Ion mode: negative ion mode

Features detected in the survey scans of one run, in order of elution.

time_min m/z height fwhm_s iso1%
28.66 609.224 1.2e4 14 -
28.66 304.580 9.0e3 14 -
28.66 615.336 9.0e3 10 -
28.66 990.285 8.6e3 14 -
28.68 851.099 1.7e4 19 -
28.68 692.075 1.3e4 19 -
28.68 609.067 1.1e4 16 -
28.68 241.050 1.0e4 19 -
28.68 755.079 9.6e3 8 -
28.68 693.097 9.6e3 21 -
28.68 338.569 9.2e3 21 -
28.71 667.107 1.2e4 21 -
28.71 785.061 6.1e3 7 -
28.71 708.118 4.9e3 6 -
28.71 679.111 4.7e3 7 -
28.71 609.005 4.1e3 8 -
28.73 1026.248 9.4e3 23 -
28.76 947.455 6.9e3 8 -
28.76 807.099 2.3e3 6 -
28.79 160.957 5.9e3 153 -
28.83 1162.532 3.2e3 11 -
28.83 726.315 1.5e3 9 -
28.86 302.234 2.6e3 11 -
28.86 429.177 1.3e3 12 -
28.94 407.193 3.9e3 13 -
28.98 1275.595 2.0e3 10 -
29.16 391.198 7.2e3 19 20
29.16 162.954 2.9e3 22 -
29.16 397.154 1.7e3 11 -
29.21 419.193 3.4e3 19 15
29.21 567.267 2.3e3 16 -
29.21 331.177 2.2e3 19 -
29.21 513.166 2.0e3 16 -
29.21 441.175 1.5e3 16 -
29.26 485.165 1.2e4 19 21
29.26 637.148 7.8e3 19 31
29.26 835.362 4.5e3 16 48
29.26 766.289 4.1e3 16 41
29.26 659.130 3.2e3 19 27
29.26 553.153 2.7e3 19 30
29.26 453.154 2.5e3 14 -
29.26 547.136 2.5e3 14 -
29.26 645.153 2.2e3 19 38
29.26 827.228 1.8e3 29 33
29.26 208.589 1.7e3 16 -
29.26 186.594 1.4e3 16 -
29.26 615.125 1.3e3 19 -
29.26 774.294 1.2e3 13 -
29.30 539.176 3.5e3 22 23
29.30 465.271 2.3e3 16 -
29.34 613.237 2.6e3 19 -
29.44 302.234 1.6e3 14 -
29.44 314.950 1.3e3 148 -
29.48 1042.649 1.5e3 110 -
29.53 350.918 2.3e3 152 -
29.58 533.189 4.6e3 20 26
29.58 291.145 3.4e3 20 -
29.58 1277.610 3.1e3 9 60
29.58 661.303 3.1e3 14 58
29.58 433.115 2.4e3 14 -
29.58 987.306 2.1e3 11 -
29.58 545.262 2.0e3 20 -
29.58 335.135 1.9e3 20 -
29.58 403.123 1.7e3 14 -
29.58 425.183 1.3e3 14 -
29.58 1320.662 1.2e3 146 116
29.63 967.187 1.6e3 12 -
29.63 416.908 1.5e3 144 -
29.67 908.252 3.0e3 14 51
29.67 328.120 2.3e3 20 -
29.72 827.228 1.4e4 14 39
29.72 395.193 3.5e3 17 -
29.72 944.322 2.3e3 146 -
29.72 933.235 1.3e3 14 -
29.72 651.196 1.3e3 14 -
29.82 766.782 4.6e3 11 63
29.82 1382.594 3.5e3 11 69
29.82 741.312 3.3e3 14 -
29.82 674.785 2.5e3 11 -
29.82 1092.528 2.4e3 19 62
29.82 713.793 2.1e3 11 -
29.82 657.300 2.1e3 17 -
29.82 1268.596 2.1e3 14 -
29.82 937.267 1.2e3 16 -
29.86 457.209 4.0e3 19 -
29.86 497.167 3.0e3 14 -
29.86 725.306 1.4e3 16 -
29.86 287.953 1.3e3 109 -
29.95 571.074 1.2e3 137 -
30.00 1152.550 5.4e3 14 -
30.00 728.276 1.9e3 154 32
30.00 1124.556 1.8e3 17 64
30.04 947.455 1.5e3 14 53
30.14 567.210 9.0e3 19 32
30.14 521.204 3.2e3 19 -
30.14 589.163 2.2e3 22 31
30.14 913.266 1.8e3 14 -
30.14 549.199 1.8e3 17 -
30.14 635.197 1.5e3 17 -
30.18 483.186 2.5e3 22 26
30.18 579.174 1.5e3 11 -
30.23 733.324 3.6e3 11 -
30.23 627.326 3.1e3 19 37
30.23 248.961 1.3e3 142 -
30.28 444.236 5.1e3 17 22
30.28 861.214 3.2e3 14 41
30.28 726.316 1.6e3 11 67
30.32 1180.546 5.8e3 14 57
30.32 266.188 1.9e3 14 -
30.32 1286.525 1.6e3 11 -
30.32 312.193 1.3e3 14 -
30.32 1102.527 1.3e3 19 -
30.32 1288.528 1.2e3 14 -
30.32 350.161 1.2e3 22 -
30.37 417.178 1.3e4 22 21
30.37 485.165 3.2e3 24 32
30.42 397.155 8.2e3 14 17
30.42 373.188 8.1e3 22 20
30.42 1220.541 6.1e3 11 57
30.42 830.219 3.1e3 14 47
30.42 1328.520 1.8e3 11 -
30.42 1142.522 1.7e3 11 -
30.42 576.280 1.5e3 11 -
30.42 766.290 1.5e3 16 -
30.42 710.264 1.2e3 148 -
30.46 207.060 4.7e3 113 -
30.46 484.078 3.0e3 152 -
30.46 460.914 2.9e3 148 -
30.46 903.226 2.7e3 14 -
30.46 637.148 2.4e3 19 40
30.46 442.927 1.7e3 148 -
30.46 350.099 1.5e3 147 -
30.50 863.396 4.0e3 11 -
30.50 348.921 3.8e3 148 -
30.50 374.201 3.0e3 16 -
30.50 1145.622 1.3e3 54 -
30.55 479.251 1.9e3 13 -
30.59 463.089 1.6e4 15 20
30.59 1321.660 1.4e3 85 -
30.63 492.152 9.1e3 18 23
30.63 349.106 5.6e3 152 -
30.63 1084.514 4.2e3 17 63
30.63 464.909 1.7e3 146 -
30.63 577.083 1.7e3 13 -
30.63 1136.668 1.6e3 89 78
30.63 560.140 1.3e3 18 -
30.63 1338.501 1.2e3 15 -
30.63 573.352 1.2e3 116 38
30.67 1268.512 1.1e4 17 60
30.67 1048.538 5.3e3 17 50
30.67 547.273 4.8e3 17 50
30.67 1230.523 3.3e3 17 69
30.67 364.854 2.4e3 17 -
30.67 1130.466 2.4e3 15 53
30.67 579.137 2.1e3 12 -
30.67 1152.505 2.0e3 7 -
30.67 1128.466 2.0e3 15 61
30.67 1224.506 2.0e3 17 -
30.67 1138.571 1.9e3 15 82
30.67 1156.466 1.7e3 17 -
30.67 1397.651 1.5e3 15 -
30.67 1178.501 1.5e3 15 90
30.67 1336.500 1.4e3 20 -
30.67 581.271 1.3e3 10 -
30.67 625.143 1.2e3 12 -
30.67 869.239 1.2e3 10 -
30.71 718.318 1.8e4 12 72
30.71 1345.636 1.5e4 10 69
30.71 1391.642 5.1e3 10 66
30.71 465.272 4.9e3 15 21
30.71 162.954 3.7e3 143 -
30.71 947.454 3.3e3 12 43
30.71 752.313 2.6e3 7 -
30.71 695.316 2.5e3 10 -
30.71 805.301 2.2e3 10 56
30.71 806.300 2.0e3 7 -
30.71 316.948 1.4e3 140 -
30.71 437.667 1.4e3 144 -
30.71 741.320 1.3e3 12 95
30.75 287.953 1.2e3 35 -
30.79 1092.528 3.0e3 23 58
30.79 417.094 2.5e3 146 -
30.89 1111.528 4.7e3 18 -
30.94 429.178 2.9e3 24 -
30.94 290.944 1.3e3 144 -
30.98 547.272 8.4e3 13 47
30.98 1268.510 7.5e3 13 63
30.98 1213.681 3.4e3 152 67
30.98 1230.521 3.3e3 13 48
30.98 1224.503 2.6e3 13 59
30.98 1152.502 2.5e3 8 -
30.98 1135.664 2.4e3 111 -
30.98 1130.462 2.0e3 13 -
30.98 1165.545 1.8e3 13 -
30.98 180.973 1.5e3 146 -
30.98 1156.465 1.5e3 10 -
31.02 1084.512 6.0e3 13 54
31.02 1048.537 4.1e3 13 49
31.02 1148.702 3.2e3 148 34
31.02 364.853 2.3e3 13 61
